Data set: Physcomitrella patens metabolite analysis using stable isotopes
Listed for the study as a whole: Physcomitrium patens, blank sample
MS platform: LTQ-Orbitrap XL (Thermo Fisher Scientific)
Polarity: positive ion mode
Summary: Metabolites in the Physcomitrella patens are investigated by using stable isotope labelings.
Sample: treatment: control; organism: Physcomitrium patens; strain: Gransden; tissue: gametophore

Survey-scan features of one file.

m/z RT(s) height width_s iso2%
287.122 1271 2.2e4 10 -
287.322 1271 2.1e4 16 -
111.117 1273 1.5e5 10 -
129.127 1273 1.4e5 12 -
339.174 1273 4.3e4 11 -
147.138 1273 3.2e4 12 -
158.003 1275 1.6e5 43 -
110.020 1275 8.2e4 76 -
621.255 1275 6.1e4 11 -
797.324 1275 5.1e4 19 -
216.232 1277 5.7e4 11 -
468.161 1279 1.5e5 9 -
391.160 1279 4.0e4 12 -
409.170 1279 2.3e4 12 -
436.342 1281 2.9e4 14 -
476.166 1284 5.5e4 12 -
317.123 1286 1.6e5 9 -
362.207 1286 1.3e5 11 -
536.343 1286 1.1e5 9 -
357.215 1286 1.1e5 9 -
210.149 1286 7.9e4 11 -
249.061 1286 7.5e4 20 -
193.122 1286 5.7e4 11 -
713.422 1286 5.6e4 9 -
335.134 1286 5.6e4 9 -
299.113 1286 4.9e4 9 -
357.116 1286 3.9e4 9 -
332.197 1286 3.6e4 9 -
195.102 1286 3.0e4 9 -
389.053 1286 2.6e4 9 -
388.045 1286 2.3e4 9 -
694.255 1289 1.6e5 10 5
102.091 1289 1.2e5 68 -
189.127 1289 5.6e4 10 -
455.191 1289 4.6e4 10 -
405.173 1289 3.2e4 10 -
583.187 1289 2.7e4 10 -
428.249 1289 2.3e4 13 -
350.207 1291 1.5e5 12 -
252.087 1291 1.0e5 10 -
400.218 1291 1.0e5 10 -
378.202 1291 4.3e4 13 -
832.323 1291 3.8e4 8 -
221.138 1291 2.7e4 8 -
677.229 1291 2.3e4 8 -
443.185 1291 2.1e4 8 -
360.106 1291 2.1e4 8 -
438.048 1292 1.9e5 12 -
220.082 1292 1.7e5 12 -
573.145 1292 1.4e5 8 -
211.542 1292 1.4e5 12 -
307.081 1292 1.3e5 12 -
219.528 1292 1.0e5 12 -
461.093 1292 9.6e4 8 -
739.117 1292 9.3e4 12 -
370.062 1292 8.7e4 8 -
365.084 1292 8.6e4 15 -
367.060 1292 8.1e4 12 -
231.050 1292 7.4e4 17 -
1044.319 1292 7.3e4 8 -
437.040 1292 7.1e4 12 -
362.076 1292 6.8e4 10 -
1027.293 1292 6.2e4 8 -
738.109 1292 6.1e4 10 -
346.223 1292 5.8e4 8 -
1081.211 1292 5.5e4 8 21
541.110 1292 5.0e4 8 -
533.124 1292 5.0e4 8 -
933.251 1292 4.8e4 8 -
381.058 1292 4.8e4 12 -
707.179 1292 4.8e4 12 -
203.070 1292 4.8e4 12 -
394.197 1292 4.8e4 12 -
413.066 1292 4.7e4 12 -
608.385 1292 4.6e4 10 -
1080.204 1292 4.5e4 8 -
397.022 1292 4.2e4 12 -
203.553 1292 4.1e4 12 -
127.039 1292 4.0e4 17 -
709.155 1292 3.9e4 10 -
396.014 1292 3.8e4 12 -
443.082 1292 3.6e4 8 -
185.060 1292 3.4e4 12 -
555.135 1292 3.4e4 8 -
290.087 1292 3.3e4 12 -
1051.251 1292 3.2e4 8 -
189.039 1292 3.0e4 12 -
644.067 1292 2.9e4 8 -
342.999 1292 2.9e4 12 -
478.067 1292 2.8e4 12 -
515.124 1292 2.6e4 10 -
220.528 1292 2.5e4 10 -
346.228 1292 2.5e4 8 -
618.239 1292 2.5e4 8 -
199.014 1292 2.4e4 12 -
538.140 1292 2.3e4 8 -
354.087 1292 2.1e4 8 -
537.124 1292 2.0e4 8 -
387.067 1292 1.9e4 12 -
704.171 1292 1.9e4 8 -
